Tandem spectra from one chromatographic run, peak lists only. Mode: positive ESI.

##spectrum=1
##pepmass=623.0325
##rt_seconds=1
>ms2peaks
- 269.938 (4),
- 287.944 (4),
- 289.943 (5),
- 290.928 (4),
- 311.948 (5),
- 329.959 (4),
- 331.954 (10),
- 349.962 (5),
- 351.960 (8),
- 353.957 (5),
- 393.970 (16),
- 413.975 (14),
- 415.970 (11),
- 455.986 (20),
- 457.982 (8),
- 475.993 (20),
- 477.991 (40),
- 478.981 (5),
- 540.008 (100),
- 541.011 (13),
- 558.019 (34),
- 623.032 (95)
END

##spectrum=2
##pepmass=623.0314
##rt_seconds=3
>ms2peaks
- 125.992 (5),
- 269.937 (4),
- 289.944 (7),
- 290.925 (4),
- 291.937 (6),
- 311.947 (6),
- 331.953 (13),
- 351.960 (11),
- 373.966 (5),
- 393.970 (25),
- 395.966 (6),
- 413.974 (16),
- 415.970 (15),
- 455.987 (22),
- 457.984 (6),
- 475.992 (22),
- 477.991 (41),
- 478.989 (4),
- 540.005 (100),
- 541.010 (14),
- 558.016 (34),
- 623.030 (92)
END

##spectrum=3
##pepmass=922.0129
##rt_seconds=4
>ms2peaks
- 301.135 (12),
- 408.831 (6),
- 644.025 (5),
- 677.926 (7),
- 839.064 (5),
- 922.007 (100)
END

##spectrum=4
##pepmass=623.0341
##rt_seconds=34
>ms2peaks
- 204.971 (5),
- 287.947 (7),
- 289.941 (8),
- 329.950 (5),
- 331.954 (11),
- 333.952 (5),
- 351.960 (11),
- 353.962 (5),
- 373.969 (5),
- 393.969 (20),
- 413.978 (16),
- 415.976 (14),
- 455.989 (20),
- 457.976 (5),
- 475.995 (27),
- 477.989 (43),
- 539.921 (10),
- 540.006 (100),
- 541.010 (16),
- 558.019 (27),
- 559.025 (5),
- 623.031 (81)
END

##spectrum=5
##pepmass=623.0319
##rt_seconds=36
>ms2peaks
- 287.943 (5),
- 289.947 (7),
- 290.926 (5),
- 291.927 (5),
- 329.959 (5),
- 331.948 (10),
- 333.954 (5),
- 351.963 (8),
- 353.965 (5),
- 371.962 (5),
- 393.971 (22),
- 413.980 (13),
- 415.975 (14),
- 455.992 (22),
- 457.975 (8),
- 475.992 (23),
- 476.991 (5),
- 477.989 (43),
- 540.006 (100),
- 541.007 (13),
- 558.019 (32),
- 623.032 (84)
END

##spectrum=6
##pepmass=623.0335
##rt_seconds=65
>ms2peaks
- 269.937 (6),
- 289.947 (9),
- 290.928 (6),
- 291.930 (6),
- 331.955 (14),
- 349.966 (5),
- 351.962 (13),
- 352.941 (5),
- 353.956 (6),
- 373.965 (8),
- 393.970 (27),
- 413.973 (14),
- 415.972 (15),
- 455.983 (23),
- 457.981 (7),
- 475.992 (24),
- 477.989 (44),
- 540.005 (100),
- 541.009 (13),
- 558.012 (37),
- 559.021 (6),
- 623.031 (89)
END

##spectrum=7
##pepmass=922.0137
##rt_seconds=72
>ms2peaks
- 164.918 (5),
- 191.080 (7),
- 552.190 (5),
- 579.161 (5),
- 608.105 (5),
- 789.980 (5),
- 922.017 (100)
END

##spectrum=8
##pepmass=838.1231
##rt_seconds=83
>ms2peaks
- 144.070 (7),
- 144.087 (6),
- 145.082 (9),
- 175.117 (6),
- 217.096 (31),
- 219.078 (5),
- 621.930 (6),
- 622.029 (100),
- 623.028 (13)
END

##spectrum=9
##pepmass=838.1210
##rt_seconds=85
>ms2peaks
- 139.040 (4),
- 144.060 (10),
- 144.082 (34),
- 169.089 (4),
- 175.117 (4),
- 217.098 (25),
- 218.107 (5),
- 225.117 (5),
- 370.122 (4),
- 478.206 (5),
- 528.000 (4),
- 621.827 (5),
- 621.917 (7),
- 622.024 (100),
- 623.035 (16)
END

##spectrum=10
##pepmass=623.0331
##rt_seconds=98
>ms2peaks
- 287.947 (5),
- 289.943 (8),
- 290.927 (6),
- 329.958 (7),
- 331.954 (15),
- 333.949 (5),
- 351.958 (8),
- 353.957 (5),
- 373.963 (5),
- 393.972 (28),
- 395.965 (5),
- 413.975 (14),
- 415.975 (14),
- 455.988 (14),
- 457.985 (8),
- 475.994 (24),
- 477.990 (40),
- 478.990 (5),
- 540.007 (100),
- 541.006 (13),
- 558.015 (35),
- 623.031 (98)
END

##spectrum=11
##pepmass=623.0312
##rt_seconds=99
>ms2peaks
- 269.940 (6),
- 287.949 (7),
- 289.943 (9),
- 290.929 (6),
- 329.957 (5),
- 331.955 (14),
- 351.960 (9),
- 353.956 (5),
- 391.973 (5),
- 393.971 (24),
- 395.970 (5),
- 413.978 (17),
- 415.972 (15),
- 455.987 (19),
- 457.983 (7),
- 475.992 (21),
- 477.988 (38),
- 540.006 (100),
- 541.009 (12),
- 558.016 (34),
- 559.019 (5),
- 623.033 (79)
END

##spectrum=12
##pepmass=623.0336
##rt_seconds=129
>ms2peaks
- 125.993 (5),
- 287.950 (4),
- 289.945 (9),
- 290.931 (5),
- 329.958 (4),
- 331.952 (12),
- 333.948 (4),
- 351.963 (10),
- 353.956 (6),
- 373.962 (5),
- 393.972 (24),
- 413.977 (14),
- 415.973 (11),
- 455.984 (18),
- 457.987 (5),
- 475.995 (25),
- 477.989 (39),
- 478.990 (5),
- 540.007 (100),
- 541.010 (13),
- 558.015 (30),
- 623.033 (91)
END

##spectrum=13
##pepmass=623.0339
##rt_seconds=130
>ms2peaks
- 287.948 (5),
- 289.944 (8),
- 329.960 (5),
- 331.952 (12),
- 333.953 (6),
- 351.960 (12),
- 353.957 (4),
- 373.960 (4),
- 393.971 (25),
- 395.965 (5),
- 413.973 (15),
- 415.970 (18),
- 455.990 (20),
- 457.975 (6),
- 475.993 (21),
- 477.988 (40),
- 478.996 (4),
- 540.005 (100),
- 541.007 (13),
- 558.016 (34),
- 559.027 (6),
- 623.034 (93)
END

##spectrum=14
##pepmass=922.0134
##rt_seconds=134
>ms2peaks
- 219.085 (6),
- 298.121 (5),
- 299.155 (6),
- 301.074 (4),
- 301.128 (7),
- 667.822 (4),
- 922.017 (100)
END

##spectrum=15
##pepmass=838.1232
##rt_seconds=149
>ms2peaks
- 144.082 (38),
- 173.113 (5),
- 174.120 (4),
- 188.067 (5),
- 217.093 (44),
- 218.084 (6),
- 239.090 (5),
- 323.047 (4),
- 376.117 (5),
- 435.049 (4),
- 451.091 (5),
- 514.126 (4),
- 539.975 (7),
- 621.921 (12),
- 622.033 (100),
- 622.976 (4),
- 623.036 (16)
END

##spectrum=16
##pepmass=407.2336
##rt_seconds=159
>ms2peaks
- 96.044 (12),
- 164.037 (7),
- 164.106 (23),
- 170.117 (7),
- 178.129 (12),
- 194.095 (8),
- 194.117 (13),
- 196.130 (20),
- 210.095 (7),
- 210.115 (10),
- 212.128 (32),
- 230.087 (12),
- 230.139 (100),
- 231.141 (10),
- 240.124 (13),
- 274.092 (8),
- 323.176 (18),
- 323.199 (39),
- 325.213 (8),
- 353.208 (17),
- 371.212 (10),
- 389.213 (8)
END

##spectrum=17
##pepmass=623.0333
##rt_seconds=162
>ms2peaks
- 125.989 (5),
- 269.939 (5),
- 287.945 (5),
- 289.941 (6),
- 290.929 (5),
- 329.958 (5),
- 331.953 (12),
- 333.950 (4),
- 351.961 (9),
- 373.963 (6),
- 393.971 (21),
- 395.967 (5),
- 413.977 (14),
- 415.970 (16),
- 455.991 (21),
- 457.986 (6),
- 475.996 (21),
- 477.988 (38),
- 540.006 (100),
- 541.006 (12),
- 558.019 (31),
- 623.031 (80)
END

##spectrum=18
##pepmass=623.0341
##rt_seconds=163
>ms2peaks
- 204.972 (5),
- 289.941 (6),
- 290.920 (5),
- 329.960 (7),
- 331.950 (11),
- 351.956 (9),
- 352.948 (5),
- 373.962 (5),
- 393.971 (25),
- 395.970 (5),
- 413.977 (17),
- 415.969 (14),
- 455.990 (24),
- 457.988 (7),
- 475.995 (24),
- 477.987 (41),
- 478.994 (5),
- 540.007 (99),
- 541.010 (12),
- 558.019 (34),
- 559.020 (5),
- 623.031 (100)
END

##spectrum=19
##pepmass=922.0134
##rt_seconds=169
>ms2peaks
- 120.084 (7),
- 130.068 (6),
- 211.148 (6),
- 227.023 (7),
- 301.069 (11),
- 301.139 (6),
- 302.010 (5),
- 302.083 (7),
- 359.070 (5),
- 414.129 (10),
- 585.047 (6),
- 644.198 (7),
- 661.189 (7),
- 919.347 (5),
- 922.016 (100)
END

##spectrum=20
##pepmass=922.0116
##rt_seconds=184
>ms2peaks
- 143.029 (5),
- 175.122 (15),
- 197.105 (6),
- 301.103 (7),
- 301.136 (6),
- 304.999 (6),
- 322.156 (5),
- 355.050 (5),
- 517.091 (7),
- 560.274 (5),
- 613.262 (5),
- 677.971 (10),
- 678.976 (5),
- 789.994 (6),
- 920.430 (5),
- 922.018 (100)
END

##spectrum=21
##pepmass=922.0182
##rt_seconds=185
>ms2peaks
- 175.127 (13),
- 176.127 (6),
- 183.113 (6),
- 247.107 (5),
- 301.148 (6),
- 465.236 (6),
- 518.169 (6),
- 556.278 (6),
- 589.260 (7),
- 922.012 (100)
END

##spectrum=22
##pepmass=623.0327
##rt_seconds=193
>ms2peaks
- 125.989 (6),
- 287.946 (5),
- 289.939 (5),
- 290.932 (7),
- 311.947 (5),
- 329.957 (5),
- 331.956 (16),
- 351.961 (9),
- 373.966 (6),
- 393.968 (19),
- 395.961 (5),
- 413.977 (15),
- 415.971 (15),
- 455.985 (20),
- 457.976 (6),
- 475.993 (21),
- 477.989 (40),
- 478.982 (6),
- 540.006 (100),
- 541.011 (10),
- 558.017 (32),
- 623.033 (92)
END

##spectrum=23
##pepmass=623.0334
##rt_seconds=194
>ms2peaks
- 269.935 (5),
- 274.932 (6),
- 287.946 (5),
- 289.946 (7),
- 329.956 (5),
- 331.952 (13),
- 351.958 (9),
- 352.949 (4),
- 353.952 (6),
- 393.971 (23),
- 395.964 (5),
- 413.976 (16),
- 415.973 (16),
- 455.988 (22),
- 457.986 (7),
- 475.992 (25),
- 477.986 (34),
- 478.973 (6),
- 540.006 (100),
- 541.007 (12),
- 558.015 (28),
- 623.031 (81)
END

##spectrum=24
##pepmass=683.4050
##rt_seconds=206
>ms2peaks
- 147.077 (17),
- 184.108 (17),
- 200.137 (6),
- 212.102 (100),
- 213.107 (17),
- 228.128 (10),
- 260.160 (36),
- 261.162 (7),
- 280.150 (11),
- 297.192 (18),
- 325.128 (8),
- 325.182 (42),
- 326.172 (10),
- 340.149 (8),
- 374.189 (6),
- 424.253 (8),
- 454.227 (5),
- 471.176 (6),
- 471.253 (63),
- 472.255 (16),
- 473.266 (7),
- 622.039 (14)
END

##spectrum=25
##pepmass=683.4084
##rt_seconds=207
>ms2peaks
- 147.077 (10),
- 184.107 (10),
- 185.165 (5),
- 200.133 (5),
- 212.103 (100),
- 213.089 (7),
- 213.160 (7),
- 215.094 (4),
- 228.136 (6),
- 260.159 (20),
- 269.118 (5),
- 280.167 (9),
- 297.190 (10),
- 325.183 (37),
- 356.169 (5),
- 424.265 (6),
- 454.233 (7),
- 471.248 (49),
- 472.259 (8),
- 473.266 (4),
- 537.321 (4),
- 622.028 (12)
END

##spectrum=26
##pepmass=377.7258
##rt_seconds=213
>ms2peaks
- 120.081 (12),
- 125.074 (11),
- 129.101 (12),
- 131.053 (11),
- 155.082 (14),
- 167.074 (14),
- 184.105 (20),
- 185.164 (23),
- 201.090 (18),
- 211.097 (11),
- 212.058 (13),
- 212.104 (100),
- 213.111 (14),
- 218.150 (18),
- 225.129 (14),
- 255.134 (14),
- 280.170 (11),
- 296.155 (34),
- 325.178 (21),
- 326.168 (11),
- 342.215 (14),
- 362.189 (12)
END

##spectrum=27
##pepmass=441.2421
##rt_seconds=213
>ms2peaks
- 104.107 (11),
- 110.071 (4),
- 112.050 (7),
- 112.090 (4),
- 124.995 (4),
- 125.096 (3),
- 155.115 (4),
- 162.090 (3),
- 183.056 (4),
- 184.073 (100),
- 185.071 (7),
- 187.107 (3),
- 211.142 (4),
- 214.120 (5),
- 259.106 (3),
- 259.168 (3),
- 259.192 (6),
- 281.121 (3),
- 351.111 (3),
- 424.242 (3),
- 439.222 (5),
- 441.248 (64)
END

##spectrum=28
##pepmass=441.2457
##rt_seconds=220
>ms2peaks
- 104.103 (11),
- 105.062 (4),
- 125.002 (4),
- 129.103 (5),
- 166.081 (5),
- 184.073 (100),
- 185.088 (7),
- 186.060 (5),
- 192.099 (4),
- 201.126 (4),
- 205.103 (6),
- 216.112 (4),
- 229.066 (5),
- 229.115 (5),
- 233.042 (5),
- 245.074 (4),
- 257.167 (4),
- 258.115 (5),
- 269.130 (5),
- 288.087 (5),
- 377.148 (6),
- 441.244 (31)
END

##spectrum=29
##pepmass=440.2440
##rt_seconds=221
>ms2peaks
- 104.107 (21),
- 105.062 (4),
- 116.068 (5),
- 120.080 (4),
- 125.000 (6),
- 165.125 (3),
- 167.047 (3),
- 183.997 (5),
- 184.075 (100),
- 185.081 (4),
- 195.098 (4),
- 201.129 (4),
- 226.108 (4),
- 257.176 (8),
- 258.087 (6),
- 293.018 (5),
- 294.133 (4),
- 297.130 (4),
- 313.128 (4),
- 341.094 (8),
- 359.111 (5),
- 422.227 (4)
END

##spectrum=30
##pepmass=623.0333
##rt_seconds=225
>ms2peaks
- 125.991 (4),
- 287.948 (5),
- 289.940 (5),
- 292.923 (5),
- 331.954 (12),
- 333.945 (4),
- 351.960 (11),
- 352.945 (5),
- 353.954 (6),
- 373.964 (4),
- 393.971 (25),
- 413.975 (15),
- 415.972 (16),
- 455.989 (21),
- 457.985 (8),
- 475.993 (26),
- 477.989 (36),
- 478.989 (7),
- 540.006 (100),
- 541.005 (12),
- 558.019 (37),
- 623.032 (87)
END

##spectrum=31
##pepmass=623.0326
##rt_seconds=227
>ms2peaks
- 269.935 (5),
- 274.935 (5),
- 287.949 (5),
- 289.943 (7),
- 290.925 (5),
- 331.954 (12),
- 351.958 (11),
- 373.964 (5),
- 393.970 (23),
- 395.962 (6),
- 413.975 (16),
- 415.970 (15),
- 455.991 (19),
- 457.985 (8),
- 475.995 (20),
- 477.990 (39),
- 478.989 (5),
- 540.008 (100),
- 541.009 (12),
- 558.018 (34),
- 559.024 (4),
- 623.033 (91)
END

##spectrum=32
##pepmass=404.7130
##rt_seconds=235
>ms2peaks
- 102.056 (3),
- 115.086 (3),
- 120.079 (24),
- 129.103 (17),
- 130.105 (3),
- 144.079 (6),
- 156.080 (5),
- 162.090 (14),
- 184.106 (4),
- 185.091 (3),
- 198.123 (6),
- 207.112 (100),
- 208.116 (12),
- 212.103 (3),
- 212.140 (5),
- 226.117 (21),
- 230.150 (12),
- 235.111 (4),
- 248.161 (6),
- 327.166 (8),
- 331.195 (3),
- 349.206 (6)
END

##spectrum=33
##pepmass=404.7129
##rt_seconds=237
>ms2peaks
- 115.084 (8),
- 120.080 (28),
- 129.102 (41),
- 144.081 (14),
- 162.089 (18),
- 198.125 (11),
- 207.112 (100),
- 208.114 (21),
- 211.155 (6),
- 212.102 (6),
- 226.084 (5),
- 226.118 (30),
- 227.112 (7),
- 230.131 (11),
- 230.151 (12),
- 235.104 (5),
- 240.135 (6),
- 248.160 (7),
- 290.142 (6),
- 327.156 (9),
- 340.200 (6),
- 349.205 (8)
END

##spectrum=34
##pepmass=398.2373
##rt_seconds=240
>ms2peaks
- 120.081 (44),
- 130.083 (40),
- 143.118 (35),
- 144.082 (42),
- 173.130 (34),
- 175.127 (29),
- 185.161 (95),
- 194.119 (47),
- 229.143 (31),
- 232.060 (100),
- 233.050 (27),
- 247.076 (49),
- 248.133 (27),
- 251.127 (44),
- 257.118 (32),
- 266.156 (28),
- 282.147 (27),
- 289.179 (40),
- 366.197 (27),
- 368.218 (31),
- 384.200 (33),
- 396.200 (76)
END

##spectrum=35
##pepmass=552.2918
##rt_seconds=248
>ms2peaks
- 104.106 (17),
- 184.073 (100),
- 185.076 (5),
- 258.111 (3),
- 277.184 (2),
- 534.283 (6),
- 552.293 (14)
END

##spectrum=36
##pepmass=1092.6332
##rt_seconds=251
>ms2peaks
- 253.191 (6),
- 367.303 (7),
- 385.310 (14),
- 386.310 (7),
- 403.319 (17),
- 439.340 (6),
- 500.275 (8),
- 502.298 (39),
- 503.299 (15),
- 518.294 (17),
- 520.308 (100),
- 521.310 (35),
- 522.313 (10),
- 536.298 (17),
- 537.301 (6),
- 538.317 (41),
- 539.323 (13),
- 556.328 (50),
- 557.335 (16),
- 572.320 (7),
- 574.340 (28),
- 575.343 (9)
END

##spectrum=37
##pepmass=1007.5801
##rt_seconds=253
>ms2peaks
- 337.288 (16),
- 355.298 (19),
- 367.297 (33),
- 368.302 (12),
- 373.307 (15),
- 383.294 (11),
- 385.309 (100),
- 386.312 (27),
- 403.318 (85),
- 404.324 (25),
- 421.330 (16),
- 435.256 (41),
- 436.258 (13),
- 439.340 (13),
- 453.265 (34),
- 454.270 (12),
- 463.251 (16),
- 465.266 (37),
- 466.270 (9),
- 481.260 (9),
- 483.275 (40),
- 484.280 (11)
END

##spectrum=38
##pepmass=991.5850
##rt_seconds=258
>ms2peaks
- 337.287 (34),
- 338.290 (9),
- 351.303 (82),
- 352.307 (25),
- 355.297 (50),
- 356.302 (13),
- 369.314 (97),
- 370.316 (28),
- 373.308 (45),
- 374.310 (12),
- 387.325 (45),
- 388.328 (12),
- 435.254 (100),
- 436.258 (31),
- 437.258 (8),
- 449.270 (90),
- 450.274 (28),
- 453.265 (94),
- 454.268 (29),
- 467.281 (89),
- 468.286 (23),
- 831.672 (9)
END

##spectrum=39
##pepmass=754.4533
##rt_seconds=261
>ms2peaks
- 253.194 (4),
- 255.211 (3),
- 271.205 (2),
- 281.228 (3),
- 351.303 (84),
- 352.307 (24),
- 353.310 (3),
- 369.314 (76),
- 370.317 (21),
- 371.320 (3),
- 387.324 (30),
- 388.328 (9),
- 405.331 (3),
- 449.270 (100),
- 450.273 (30),
- 451.272 (9),
- 467.280 (79),
- 468.284 (23),
- 469.282 (7)
END

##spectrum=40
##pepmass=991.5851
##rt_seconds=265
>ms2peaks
- 337.288 (35),
- 338.285 (9),
- 351.304 (65),
- 352.307 (25),
- 355.299 (52),
- 356.301 (14),
- 369.313 (81),
- 370.317 (28),
- 373.309 (48),
- 374.313 (13),
- 387.324 (42),
- 388.327 (10),
- 435.254 (100),
- 436.260 (34),
- 437.246 (9),
- 449.271 (85),
- 450.276 (28),
- 453.265 (95),
- 454.268 (31),
- 467.280 (82),
- 468.287 (26),
- 469.282 (9)
END

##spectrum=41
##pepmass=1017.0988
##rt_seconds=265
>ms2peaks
- 351.304 (28),
- 369.313 (76),
- 370.316 (18),
- 387.325 (50),
- 388.328 (15),
- 427.317 (86),
- 428.319 (26),
- 440.368 (10),
- 445.329 (29),
- 449.271 (41),
- 450.273 (11),
- 467.281 (100),
- 468.285 (38),
- 520.329 (12),
- 525.285 (45),
- 526.286 (13),
- 845.689 (15),
- 907.637 (11),
- 925.637 (20),
- 926.645 (13),
- 947.627 (23),
- 948.633 (15)
END

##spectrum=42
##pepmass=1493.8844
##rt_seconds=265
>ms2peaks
- 351.304 (15),
- 369.314 (39),
- 370.319 (12),
- 373.308 (15),
- 387.325 (35),
- 449.266 (21),
- 453.264 (47),
- 454.271 (13),
- 467.282 (100),
- 468.286 (28),
- 831.671 (15),
- 893.617 (18),
- 894.626 (13),
- 907.632 (15),
- 911.626 (54),
- 912.631 (31),
- 925.646 (35),
- 926.650 (19),
- 991.589 (26),
- 992.594 (15),
- 1005.595 (16),
- 1006.606 (12)
END

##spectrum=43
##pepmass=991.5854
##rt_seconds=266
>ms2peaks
- 253.193 (10),
- 337.291 (35),
- 351.303 (74),
- 352.306 (22),
- 355.301 (40),
- 356.300 (14),
- 369.313 (91),
- 370.318 (23),
- 373.308 (36),
- 374.315 (14),
- 387.325 (37),
- 388.331 (10),
- 435.257 (100),
- 436.258 (26),
- 437.255 (8),
- 449.270 (87),
- 450.271 (22),
- 451.277 (9),
- 453.265 (93),
- 454.267 (23),
- 467.281 (79),
- 468.284 (24)
END

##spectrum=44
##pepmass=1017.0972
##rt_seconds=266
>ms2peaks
- 351.302 (22),
- 369.313 (68),
- 370.317 (18),
- 387.325 (41),
- 388.326 (10),
- 427.317 (85),
- 428.319 (23),
- 445.328 (30),
- 449.272 (33),
- 450.272 (10),
- 467.282 (100),
- 468.284 (25),
- 520.333 (12),
- 525.285 (39),
- 526.286 (13),
- 845.689 (10),
- 907.632 (10),
- 925.644 (21),
- 926.651 (12),
- 929.615 (11),
- 947.624 (20),
- 948.633 (13)
END

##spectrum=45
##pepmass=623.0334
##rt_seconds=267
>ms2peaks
- 289.944 (7),
- 290.927 (5),
- 329.960 (4),
- 331.950 (11),
- 333.952 (5),
- 351.958 (8),
- 353.954 (5),
- 373.964 (4),
- 393.970 (24),
- 395.964 (5),
- 411.982 (4),
- 413.976 (11),
- 415.972 (16),
- 455.983 (18),
- 457.982 (6),
- 475.992 (22),
- 477.988 (39),
- 478.989 (6),
- 540.006 (100),
- 541.008 (11),
- 558.017 (29),
- 623.031 (94)
END

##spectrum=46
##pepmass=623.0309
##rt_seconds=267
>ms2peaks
- 125.991 (5),
- 269.939 (6),
- 289.942 (7),
- 290.927 (6),
- 291.940 (6),
- 329.955 (4),
- 331.955 (10),
- 351.960 (9),
- 353.955 (6),
- 393.967 (21),
- 413.975 (15),
- 415.971 (15),
- 455.988 (22),
- 457.979 (6),
- 475.992 (21),
- 477.988 (40),
- 478.992 (5),
- 540.006 (100),
- 541.006 (12),
- 558.018 (32),
- 559.019 (4),
- 623.032 (88)
END

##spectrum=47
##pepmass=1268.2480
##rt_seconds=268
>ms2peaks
- 351.301 (14),
- 369.313 (42),
- 387.323 (35),
- 427.319 (54),
- 445.325 (14),
- 449.272 (21),
- 467.281 (100),
- 468.286 (37),
- 525.285 (40),
- 827.677 (14),
- 845.687 (19),
- 907.628 (19),
- 925.645 (53),
- 926.643 (30),
- 929.621 (20),
- 930.618 (17),
- 947.626 (44),
- 948.633 (27),
- 1005.592 (25),
- 1006.605 (16),
- 1027.583 (42),
- 1028.595 (23)
END

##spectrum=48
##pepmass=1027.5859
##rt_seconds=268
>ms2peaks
- 351.303 (26),
- 352.304 (8),
- 369.314 (47),
- 370.315 (14),
- 387.324 (20),
- 388.326 (8),
- 422.361 (6),
- 427.316 (100),
- 428.320 (32),
- 429.322 (6),
- 440.376 (6),
- 445.327 (37),
- 446.331 (11),
- 449.269 (23),
- 450.270 (7),
- 467.282 (37),
- 468.290 (8),
- 469.276 (5),
- 525.286 (14),
- 541.246 (6),
- 559.261 (14),
- 945.581 (8)
END

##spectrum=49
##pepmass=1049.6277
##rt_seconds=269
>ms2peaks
- 351.303 (21),
- 369.313 (39),
- 370.310 (8),
- 377.319 (16),
- 387.323 (26),
- 395.329 (55),
- 396.333 (18),
- 413.340 (100),
- 414.342 (35),
- 431.349 (33),
- 432.353 (9),
- 449.273 (39),
- 450.272 (11),
- 465.268 (8),
- 467.279 (58),
- 468.284 (14),
- 469.280 (7),
- 475.285 (15),
- 493.296 (63),
- 494.302 (22),
- 511.308 (71),
- 512.312 (19)
END

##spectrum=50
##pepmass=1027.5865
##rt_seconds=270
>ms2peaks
- 351.301 (30),
- 352.307 (14),
- 369.315 (53),
- 370.319 (16),
- 387.322 (25),
- 388.326 (10),
- 395.332 (10),
- 413.342 (17),
- 425.304 (17),
- 427.316 (100),
- 428.320 (29),
- 443.314 (41),
- 444.317 (12),
- 445.324 (36),
- 446.326 (9),
- 449.270 (32),
- 450.277 (12),
- 467.282 (53),
- 468.284 (15),
- 523.267 (21),
- 525.284 (18),
- 559.263 (10)
END

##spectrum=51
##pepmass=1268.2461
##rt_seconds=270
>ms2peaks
- 351.308 (16),
- 369.315 (46),
- 370.313 (14),
- 387.323 (41),
- 427.317 (44),
- 428.326 (14),
- 449.268 (26),
- 467.282 (100),
- 468.280 (27),
- 525.284 (43),
- 526.292 (17),
- 845.690 (16),
- 907.632 (15),
- 925.640 (48),
- 926.650 (30),
- 927.647 (16),
- 929.617 (16),
- 947.629 (40),
- 948.621 (20),
- 1005.601 (24),
- 1027.580 (36),
- 1028.589 (20)
END

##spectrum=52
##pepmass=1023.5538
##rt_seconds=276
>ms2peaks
- 351.306 (5),
- 367.296 (5),
- 369.314 (7),
- 385.309 (9),
- 387.322 (5),
- 425.301 (42),
- 426.305 (13),
- 427.315 (12),
- 438.355 (10),
- 443.311 (100),
- 444.316 (27),
- 445.323 (8),
- 447.256 (22),
- 448.259 (8),
- 449.267 (5),
- 465.264 (16),
- 466.270 (6),
- 467.280 (6),
- 501.285 (5),
- 523.268 (50),
- 524.273 (15),
- 525.277 (5)
END

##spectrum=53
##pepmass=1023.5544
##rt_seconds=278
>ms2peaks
- 351.303 (5),
- 369.313 (9),
- 385.309 (7),
- 387.324 (6),
- 425.300 (43),
- 426.304 (11),
- 427.318 (15),
- 438.356 (10),
- 443.312 (100),
- 444.315 (27),
- 445.326 (6),
- 447.254 (19),
- 448.257 (7),
- 449.267 (6),
- 461.321 (5),
- 465.266 (15),
- 466.269 (6),
- 467.281 (6),
- 505.260 (5),
- 523.269 (44),
- 524.272 (16),
- 525.274 (5)
END

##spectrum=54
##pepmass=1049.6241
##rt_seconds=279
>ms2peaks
- 351.303 (8),
- 369.313 (15),
- 377.319 (8),
- 385.308 (14),
- 387.324 (8),
- 395.331 (31),
- 396.333 (9),
- 413.341 (60),
- 414.343 (17),
- 431.350 (19),
- 447.255 (100),
- 448.259 (30),
- 449.267 (20),
- 465.265 (72),
- 466.269 (23),
- 467.276 (24),
- 475.287 (8),
- 493.297 (34),
- 494.302 (9),
- 501.284 (9),
- 511.307 (38),
- 512.311 (12)
END

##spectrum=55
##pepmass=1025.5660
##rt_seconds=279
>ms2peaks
- 351.303 (4),
- 369.315 (9),
- 387.326 (4),
- 425.301 (37),
- 426.303 (11),
- 427.314 (17),
- 428.322 (5),
- 443.311 (100),
- 444.316 (29),
- 445.324 (10),
- 447.255 (8),
- 448.260 (4),
- 449.269 (4),
- 461.323 (5),
- 465.263 (5),
- 466.269 (3),
- 467.282 (6),
- 505.255 (4),
- 523.269 (45),
- 524.272 (14),
- 525.275 (7),
- 539.234 (3)
END

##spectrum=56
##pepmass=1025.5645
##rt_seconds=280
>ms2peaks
- 351.305 (6),
- 369.313 (6),
- 387.327 (5),
- 425.301 (38),
- 426.306 (11),
- 427.317 (19),
- 428.320 (4),
- 440.374 (3),
- 443.312 (100),
- 444.316 (28),
- 445.324 (11),
- 447.254 (7),
- 448.258 (3),
- 449.265 (4),
- 461.325 (5),
- 465.262 (5),
- 467.278 (6),
- 505.258 (4),
- 523.269 (40),
- 524.271 (11),
- 525.276 (5),
- 539.239 (3)
END

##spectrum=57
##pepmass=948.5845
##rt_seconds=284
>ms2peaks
- 287.199 (3),
- 307.242 (9),
- 325.252 (9),
- 335.237 (14),
- 336.237 (4),
- 343.262 (6),
- 351.303 (4),
- 353.246 (15),
- 354.251 (4),
- 369.312 (4),
- 371.257 (7),
- 385.308 (6),
- 428.280 (4),
- 430.292 (9),
- 431.298 (3),
- 446.288 (100),
- 447.257 (57),
- 448.261 (18),
- 449.261 (9),
- 465.266 (22),
- 466.270 (6),
- 467.279 (5)
END

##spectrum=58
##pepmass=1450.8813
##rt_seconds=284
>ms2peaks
- 369.313 (16),
- 387.322 (12),
- 446.288 (100),
- 447.257 (54),
- 448.265 (17),
- 448.300 (23),
- 449.266 (14),
- 465.266 (82),
- 466.270 (24),
- 467.280 (49),
- 468.284 (15),
- 483.277 (19),
- 501.289 (33),
- 502.286 (10),
- 868.633 (16),
- 923.633 (12),
- 925.643 (17),
- 926.647 (10),
- 946.570 (12),
- 948.587 (17),
- 1003.585 (12),
- 1004.585 (10)
END

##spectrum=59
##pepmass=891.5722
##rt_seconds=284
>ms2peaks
- 253.159 (3),
- 265.193 (4),
- 287.201 (8),
- 307.241 (23),
- 308.245 (8),
- 317.229 (7),
- 325.248 (19),
- 326.255 (6),
- 335.237 (22),
- 336.237 (7),
- 337.253 (3),
- 343.259 (10),
- 353.245 (33),
- 354.250 (11),
- 355.254 (4),
- 371.254 (15),
- 372.261 (4),
- 428.283 (7),
- 430.296 (17),
- 446.289 (100),
- 447.295 (26),
- 448.301 (8)
END

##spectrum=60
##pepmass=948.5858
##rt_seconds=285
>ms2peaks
- 307.242 (12),
- 325.249 (10),
- 335.234 (14),
- 343.263 (6),
- 351.302 (8),
- 353.246 (20),
- 355.260 (9),
- 367.298 (6),
- 369.312 (9),
- 371.257 (9),
- 385.312 (10),
- 412.281 (6),
- 430.293 (42),
- 431.293 (9),
- 446.288 (100),
- 447.255 (92),
- 448.262 (31),
- 448.300 (30),
- 449.268 (15),
- 465.264 (41),
- 466.271 (11),
- 467.276 (9)
END

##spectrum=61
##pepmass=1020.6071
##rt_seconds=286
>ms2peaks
- 351.303 (10),
- 367.298 (8),
- 369.315 (16),
- 385.308 (18),
- 387.325 (11),
- 421.329 (7),
- 425.300 (35),
- 427.315 (12),
- 438.354 (26),
- 439.361 (9),
- 440.371 (8),
- 443.312 (100),
- 444.313 (15),
- 447.254 (43),
- 448.258 (12),
- 449.266 (11),
- 465.264 (42),
- 466.269 (13),
- 467.279 (15),
- 501.288 (12),
- 518.313 (11),
- 523.269 (40)
END

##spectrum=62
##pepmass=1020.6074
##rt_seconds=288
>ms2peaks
- 351.305 (11),
- 367.296 (7),
- 369.314 (17),
- 385.309 (22),
- 386.310 (8),
- 387.323 (10),
- 425.300 (37),
- 427.315 (10),
- 438.357 (26),
- 443.312 (100),
- 444.316 (15),
- 447.255 (46),
- 448.258 (18),
- 449.268 (12),
- 465.266 (45),
- 466.268 (13),
- 467.280 (15),
- 483.277 (8),
- 501.286 (12),
- 518.313 (10),
- 523.269 (43),
- 524.273 (8)
END

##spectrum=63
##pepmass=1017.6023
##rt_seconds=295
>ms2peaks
- 351.304 (7),
- 365.319 (14),
- 367.300 (9),
- 369.313 (11),
- 383.329 (18),
- 385.309 (24),
- 401.339 (11),
- 438.357 (14),
- 443.314 (10),
- 447.256 (100),
- 448.258 (26),
- 449.265 (13),
- 463.287 (26),
- 464.289 (7),
- 465.267 (75),
- 466.270 (18),
- 467.277 (14),
- 481.297 (29),
- 482.302 (7),
- 483.277 (7),
- 501.286 (10),
- 518.312 (7)
END

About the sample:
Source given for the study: animalia
MS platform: maXis
Preparation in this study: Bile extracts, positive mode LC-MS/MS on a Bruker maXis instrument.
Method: positive mode LC-MS/MS, maXis
Material: bile
Dataset: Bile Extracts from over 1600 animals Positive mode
